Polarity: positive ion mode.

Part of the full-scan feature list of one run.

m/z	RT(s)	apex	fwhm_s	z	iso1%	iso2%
158.028	418	2.3e4	32	-	-	-
309.203	418	8.8e3	3	-	-	-
115.964	418	7.7e3	32	-	-	-
282.635	418	4.5e3	2	-	-	-
90.508	419	2.3e4	29	-	-	-
99.513	419	8.1e3	26	-	-	-
625.390	419	5.8e3	7	1	34	-
413.270	419	4.7e3	6	-	-	-
603.533	419	4.7e3	27	-	-	-
387.206	419	2.5e4	3	1	20	-
508.339	419	1.4e4	3	-	-	-
180.110	419	5.1e3	2	-	-	-
279.092	419	1.4e4	9	-	-	-
171.104	419	1.3e4	3	-	-	-
725.554	420	3.5e4	2	1	40	17
780.547	420	2.8e4	2	1	42	-
628.382	420	2.8e4	4	-	-	-
808.579	420	2.2e4	2	-	-	-
572.368	420	1.7e4	2	-	-	-
804.548	420	1.6e4	2	1	39	-
806.563	420	1.6e4	2	1	35	-
286.245	420	1.2e4	2	-	-	-
191.617	420	1.0e4	3	-	-	-
810.592	420	9.2e3	5	1	39	-
367.321	420	8.2e3	4	1	25	-
588.255	420	6.7e3	2	-	-	-
832.576	420	6.0e3	2	1	41	-
442.391	420	5.8e3	3	-	-	-
541.335	420	5.7e3	1	-	-	-
867.539	420	5.4e3	2	-	-	-
566.276	420	1.7e4	3	1	34	-
512.283	420	1.1e4	3	2	64	-
529.252	420	9.7e3	3	-	-	-
403.770	420	7.0e3	3	-	-	-
583.263	420	6.6e3	3	1	27	-
441.195	420	5.2e3	3	-	-	-
302.616	420	5.0e3	3	-	-	-
538.243	420	4.0e4	4	1	24	39
550.388	420	3.6e4	3	1	23	-
269.643	420	3.2e4	3	2	27	-
518.255	420	2.0e4	4	-	-	-
520.774	420	1.3e4	3	-	-	-
529.261	420	9.4e3	2	-	-	-
752.940	420	6.6e3	3	2	88	-
822.512	420	6.4e3	3	1	49	-
367.183	420	4.5e3	4	2	38	-
760.928	421	1.9e4	3	1	40	-
500.244	421	1.5e4	5	-	-	-
958.538	421	1.4e4	3	1	48	-
290.138	421	1.3e4	3	-	-	-
443.250	421	9.0e3	4	-	-	-
501.527	421	8.8e3	2	-	-	-
504.712	421	7.9e3	2	-	-	-
459.219	421	7.3e3	6	-	-	-
503.292	421	7.3e3	3	2	32	-
769.913	421	5.9e3	3	2	75	-
262.637	421	5.7e3	3	-	-	-
270.625	421	5.6e3	4	-	-	-
942.553	421	4.8e3	4	-	-	-
975.121	421	4.7e3	2	2	62	-
421.271	421	3.2e4	4	1	20	-
485.152	421	3.1e4	3	-	-	-
464.703	421	2.1e4	3	-	-	-
486.778	421	1.7e4	3	-	-	-
341.639	421	1.6e4	3	1	9	-
940.532	421	1.5e4	3	1	48	-
963.950	421	1.0e4	2	-	-	-
370.367	421	8.5e3	3	1	23	-
432.787	422	1.0e4	3	2	50	-
781.946	422	1.1e4	4	2	77	-
492.295	422	5.7e3	5	-	-	-
184.074	423	4.0e4	5	-	-	-
500.800	423	1.3e4	4	-	-	-
527.751	423	9.2e3	3	-	-	-
531.307	423	3.3e4	4	2	54	-
531.538	423	1.4e4	3	-	-	-
522.556	423	1.4e4	3	-	-	-
491.796	423	9.2e3	5	-	-	-
982.575	423	5.4e3	3	-	-	-
529.128	423	1.5e4	3	-	-	-
283.661	423	1.1e4	3	-	-	-
273.674	424	2.0e4	3	-	-	-
794.989	424	1.2e4	4	2	78	-
314.030	424	5.8e3	4	-	-	-
627.725	424	5.5e3	2	-	-	-
688.521	424	5.1e3	3	-	-	-
294.189	424	2.7e4	4	2	44	-
797.033	424	1.7e4	3	2	93	-
814.009	424	1.3e4	3	2	89	-
281.964	424	1.0e4	3	-	-	-
396.382	424	8.5e3	4	1	30	-
533.306	424	8.4e3	5	1	33	-
272.659	424	6.9e3	3	-	-	-
289.647	424	6.8e3	2	-	-	-
535.357	424	3.3e4	3	1	31	-
311.164	424	1.9e4	5	2	31	-
375.216	424	9.8e3	3	3	59	-
312.161	424	7.3e3	5	-	-	-
303.193	425	1.0e4	5	2	44	-
554.334	425	1.8e4	3	2	62	-
541.294	425	8.0e3	5	2	52	-
571.304	425	5.2e3	3	2	52	-
600.398	425	4.9e3	4	1	34	-
808.026	425	1.5e4	2	2	98	-
585.829	425	5.1e3	3	2	54	-
546.777	426	3.1e4	3	-	-	-
323.639	426	1.4e4	3	1	17	-
592.347	426	1.1e4	4	1	43	-
626.302	426	1.1e4	4	1	22	-
839.517	426	7.4e3	3	2	98	-
631.326	426	2.2e4	3	1	23	-
646.277	426	1.8e4	4	1	49	22
625.311	426	1.3e4	4	-	-	-
546.894	426	8.4e3	2	-	-	-
614.333	426	7.8e3	2	1	26	-
315.651	426	6.0e3	4	2	39	-
630.298	426	5.2e3	4	-	-	-
332.628	426	6.5e3	4	2	35	-
725.549	427	1.5e4	3	-	-	-
781.554	427	5.7e3	6	-	-	-
273.650	428	1.8e4	4	2	27	-
445.793	428	1.3e4	3	2	47	-
503.244	428	1.2e4	3	-	-	-
441.298	428	4.8e3	2	-	-	-
367.320	428	2.1e4	4	1	25	-
508.572	428	1.6e4	3	-	-	-
482.801	428	5.8e3	3	-	-	-
437.784	428	5.7e3	3	-	-	-
665.463	428	5.5e3	4	-	-	-
556.355	428	5.0e3	3	2	67	-
491.334	428	4.7e3	3	-	-	-
424.770	428	4.5e3	3	-	-	-
475.281	428	1.8e4	6	1	22	-
339.289	428	1.4e4	7	1	24	-
533.286	428	9.6e3	2	-	-	-
581.373	428	8.9e3	2	-	-	-
221.623	428	6.3e3	3	-	-	-
313.274	428	5.9e3	7	-	-	-
219.210	428	1.4e4	3	1	20	-
348.245	428	8.0e3	3	-	-	-
204.626	428	4.8e3	4	-	-	-
237.222	429	3.4e4	4	1	17	-
184.113	429	3.2e4	3	2	22	-
329.269	429	3.1e4	3	1	21	-
351.248	429	1.3e4	3	1	20	-
344.261	429	1.2e4	5	1	21	-
588.341	429	7.8e3	5	1	40	-
513.295	429	6.4e3	5	-	-	-
255.232	429	5.0e3	3	-	-	-
430.211	429	4.9e3	4	-	-	-
303.660	429	4.7e3	3	-	-	-
550.810	429	4.6e3	2	-	-	-
550.623	429	3.4e4	3	1	6	-
413.221	429	2.9e4	3	1	22	-
221.120	429	2.0e4	3	-	-	-
81.522	429	1.3e4	14	-	-	-
351.252	429	1.3e4	3	1	21	-
634.339	429	1.0e4	3	1	34	-
458.800	429	8.9e3	3	2	46	-
397.245	429	5.5e3	3	1	39	-
441.236	429	5.0e3	2	-	-	-
97.992	429	9.7e3	8	-	-	-
286.681	429	5.2e3	3	-	-	-
167.013	429	4.8e3	7	-	-	-
193.118	429	4.7e3	4	-	-	-
488.358	430	2.1e4	4	-	-	-
217.104	430	5.8e3	12	-	-	-
450.310	430	5.3e3	3	-	-	-
158.028	430	2.2e4	29	1	8	-
361.235	430	9.4e3	8	-	-	-
110.009	430	6.9e3	7	-	-	-
343.286	430	5.0e3	5	-	-	-
706.522	430	4.5e3	3	1	42	-
507.271	430	1.5e4	3	-	-	-
84.961	430	9.6e3	7	-	-	-
165.990	430	8.8e3	30	-	-	-
142.978	430	8.4e3	7	-	-	-
115.965	430	6.2e3	29	-	-	-
143.959	430	6.2e3	9	-	-	-
214.917	430	5.7e3	6	-	-	-
197.173	431	1.6e4	8	-	-	-
405.261	431	1.5e4	14	1	26	-
125.084	431	7.6e3	7	-	-	-
225.911	431	6.4e3	7	-	-	-
123.041	431	5.1e3	8	-	-	-
371.265	431	6.3e3	8	-	-	-
347.191	432	5.3e3	3	-	-	-
778.526	432	5.0e3	3	1	53	-
804.547	432	2.5e4	7	1	38	-
359.151	432	1.4e4	3	1	26	-
809.581	432	1.2e4	8	-	-	-
832.577	432	8.8e3	8	1	47	-
325.200	432	8.5e3	3	1	35	28
574.377	432	8.0e3	6	1	22	-
357.145	432	5.6e3	3	-	-	-
867.533	432	5.4e3	3	1	46	-
416.774	432	5.4e3	3	2	40	-
562.331	432	5.3e3	3	-	-	-
752.519	432	4.9e3	5	1	36	-
285.221	432	2.2e4	3	-	-	-
807.569	432	9.1e3	8	-	-	-
567.271	432	6.5e3	5	-	-	-
282.638	433	1.6e4	3	-	-	-
502.261	433	1.1e4	5	1	26	-
534.299	433	9.4e3	6	-	-	-
267.210	433	7.0e3	3	-	-	-
504.780	433	4.9e3	4	-	-	-
253.144	433	3.7e4	3	-	-	-
388.392	433	6.2e3	4	-	-	-
513.264	433	5.1e3	4	-	-	-
744.589	433	4.9e3	4	-	-	-
522.248	433	3.2e4	5	1	26	41
477.312	433	2.4e4	3	2	47	-
484.249	433	1.6e4	5	-	-	-
265.166	433	1.2e4	5	1	28	-
785.583	433	1.1e4	10	-	-	-
261.643	433	9.6e3	3	-	-	-
300.290	433	9.3e3	4	1	21	-
282.143	433	9.3e3	5	-	-	-
491.333	433	6.7e3	5	-	-	-
468.000	433	4.0e4	3	-	-	-
466.942	433	3.7e4	3	-	-	-
392.292	433	3.3e4	4	1	19	-
469.115	433	2.9e4	3	-	-	-
355.285	433	2.3e4	4	1	25	-
197.121	433	2.1e4	2	-	-	-
470.542	433	1.7e4	2	-	-	-
953.619	433	1.5e4	3	1	55	29
716.591	433	1.3e4	3	1	56	21
975.603	433	1.2e4	3	1	42	-
468.106	433	1.2e4	2	-	-	-
450.330	433	1.1e4	4	1	21	-
244.654	433	8.4e3	4	-	-	-
421.793	433	8.3e3	3	2	60	-
926.548	433	8.2e3	4	1	51	20
283.141	433	7.5e3	3	1	27	-
736.932	433	7.3e3	3	2	88	-
264.241	433	7.0e3	3	-	-	-
858.546	433	6.9e3	3	1	44	-
430.781	433	6.4e3	4	-	-	-
908.544	433	5.2e3	3	1	72	-
274.171	433	4.6e3	5	-	-	-
246.228	433	4.6e3	4	-	-	-
813.680	433	4.5e3	6	1	43	-
471.920	434	1.5e4	3	-	-	-
423.285	434	1.4e4	4	1	20	-
987.562	434	1.3e4	4	1	53	52
506.302	434	7.9e3	4	-	-	-
762.587	434	7.7e3	4	-	-	-
427.260	434	6.4e3	2	-	-	-
735.416	434	5.8e3	4	1	43	-
422.290	434	5.0e3	4	-	-	-
471.768	434	1.3e4	3	-	-	-
506.294	434	7.6e3	5	-	-	-
456.623	434	6.4e3	2	-	-	-
991.590	434	6.0e3	3	-	-	-
265.670	434	4.9e3	5	-	-	-
273.663	434	4.7e3	3	-	-	-
530.355	435	2.5e4	4	1	25	-
882.542	435	7.4e3	4	1	55	-
433.792	435	7.1e3	3	2	57	-
386.258	435	7.1e3	3	2	55	-
674.436	435	4.7e3	2	2	68	-
361.273	435	1.6e4	3	1	24	-
269.227	435	1.1e4	4	-	-	-
398.257	435	5.7e3	3	2	81	-
463.242	435	1.4e4	4	-	-	-
343.193	435	7.8e3	3	-	-	-
274.673	435	7.1e3	4	-	-	-
288.242	435	6.8e3	4	-	-	-
354.293	435	6.6e3	14	-	-	-
201.131	435	5.4e3	4	2	43	-
807.562	436	7.1e3	6	-	-	-
445.117	436	5.7e3	2	-	-	-
201.128	436	5.3e3	3	-	-	-
564.262	436	1.7e4	8	1	30	-
342.308	436	8.1e3	12	-	-	-
417.236	436	5.6e3	5	-	-	-
282.277	436	5.4e3	4	-	-	-
485.110	436	8.9e3	3	1	35	-
421.270	436	7.2e3	12	-	-	-
299.257	436	4.9e3	4	-	-	-
282.638	437	2.0e4	3	-	-	-
197.173	437	1.7e4	2	-	-	-
496.339	437	1.3e4	6	1	22	-
317.178	437	2.0e4	3	1	18	-
261.223	437	9.2e3	4	-	-	-
560.371	437	6.7e3	3	-	-	-
243.210	437	4.5e3	3	-	-	-
335.153	437	1.3e4	3	1	21	39
538.384	437	1.2e4	5	1	28	-
104.107	437	1.1e4	8	-	-	-
261.219	437	9.7e3	3	-	-	-
528.318	437	7.7e3	12	-	-	-
125.086	437	7.6e3	2	-	-	-
582.231	437	5.8e3	11	1	34	-
301.201	437	5.1e3	3	-	-	-
475.278	438	6.4e3	17	-	-	-
526.549	438	5.3e3	5	-	-	-
609.374	438	5.0e3	3	-	-	-
229.142	438	4.6e3	5	-	-	-
413.267	438	6.0e3	4	-	-	-
570.276	438	5.4e3	17	1	24	-
509.306	438	8.0e3	7	-	-	-
429.780	439	2.0e4	3	2	44	-
751.412	439	6.3e3	3	-	-	-
858.545	439	5.5e3	3	1	55	-
493.341	439	3.7e4	3	-	-	-
514.326	439	1.9e4	4	-	-	-
494.352	439	9.6e3	3	1	15	-
459.772	439	1.8e4	4	2	56	-
442.787	439	7.5e3	3	-	-	-
606.916	439	7.1e3	3	2	69	-
607.415	439	4.8e3	3	2	45	-
189.131	439	2.4e4	5	2	38	-
671.452	439	5.9e3	4	1	48	-
190.131	439	5.0e3	5	-	-	-
383.245	440	2.9e4	3	2	49	-
411.204	440	2.3e4	4	1	28	38
393.232	440	2.2e4	4	1	23	-
456.226	440	2.2e4	4	1	22	-
265.250	440	2.1e4	4	-	-	-
543.411	440	1.6e4	2	1	48	-
384.245	440	1.4e4	3	2	47	-
207.105	440	1.2e4	4	2	27	-
281.247	440	1.1e4	4	-	-	-
539.161	440	1.1e4	4	1	40	28
360.220	440	1.0e4	4	-	-	-
161.132	440	9.5e3	4	-	-	-
818.426	440	8.0e3	3	1	49	-
163.149	440	6.8e3	4	-	-	-
507.218	440	6.5e3	4	-	-	-
560.385	440	5.9e3	3	2	50	-
793.512	440	5.7e3	3	1	54	-
131.002	440	5.7e3	5	-	-	-
303.661	440	5.5e3	5	-	-	-
135.116	440	5.1e3	4	-	-	-
165.163	440	5.0e3	3	-	-	-
409.200	440	4.8e3	4	-	-	-
626.394	440	4.6e3	10	-	-	-
423.260	440	3.0e4	4	1	34	18
206.107	440	2.6e4	4	2	26	-
543.406	440	1.6e4	3	1	48	-
576.907	440	9.7e3	4	-	-	-
399.266	440	9.1e3	3	2	74	-
175.149	440	9.1e3	4	-	-	-
335.159	440	9.1e3	4	-	-	-
247.241	440	9.0e3	3	1	18	-
818.434	440	7.8e3	4	1	50	-
149.133	440	6.8e3	3	-	-	-
548.402	440	5.8e3	6	2	62	-
121.101	440	5.0e3	4	-	-	-
427.286	440	3.0e4	3	1	21	-
461.218	440	7.7e3	4	-	-	-
536.412	440	6.4e3	4	-	-	-
480.309	440	5.8e3	3	-	-	-
523.186	440	5.5e3	5	-	-	-
577.412	441	1.5e4	72	1	17	-
376.320	441	6.3e3	3	-	-	-
344.260	442	1.7e4	5	1	19	-
398.300	442	6.1e3	4	-	-	-
490.423	442	5.8e3	4	1	30	-
326.306	442	2.7e4	3	1	21	-
348.287	443	4.9e3	4	-	-	-
282.635	443	7.3e3	2	-	-	-
299.257	443	7.0e3	3	1	21	-
361.235	443	1.2e4	15	-	-	-
184.986	444	7.7e3	12	-	-	-
142.983	444	6.5e3	4	-	-	-
123.092	444	5.3e3	20	-	-	-
354.289	444	5.0e3	6	-	-	-
99.513	444	8.4e3	20	-	-	-
428.337	444	5.1e3	4	-	-	-
735.415	444	3.2e4	3	1	37	12
140.999	444	1.2e4	29	-	-	-
125.085	444	9.8e3	20	-	-	-
217.104	444	6.5e3	8	-	-	-
225.911	444	5.1e3	10	-	-	-
496.339	444	3.3e4	4	1	20	-
229.142	444	6.0e3	5	-	-	-
730.536	444	5.0e3	3	-	-	-
518.322	445	6.8e3	3	-	-	-
215.093	445	4.7e3	21	-	-	-
514.326	445	2.6e4	4	-	-	-
515.339	445	6.5e3	5	1	40	-
308.190	445	4.6e3	3	-	-	-
90.508	446	2.6e4	29	-	-	-
381.300	446	6.8e3	3	-	-	-
730.523	446	5.1e3	2	-	-	-
560.369	447	3.4e4	3	1	26	-
536.412	447	5.7e3	4	-	-	-
577.519	447	5.4e3	14	-	-	-
721.470	447	5.0e3	3	-	-	-
431.388	447	1.0e4	3	1	32	-
351.217	447	4.0e4	4	1	31	15
647.411	447	1.2e4	3	-	-	-
717.412	447	1.1e4	3	1	45	-
247.170	447	8.7e3	3	-	-	-
435.180	447	8.0e3	5	1	33	-
233.152	447	5.6e3	3	-	-	-
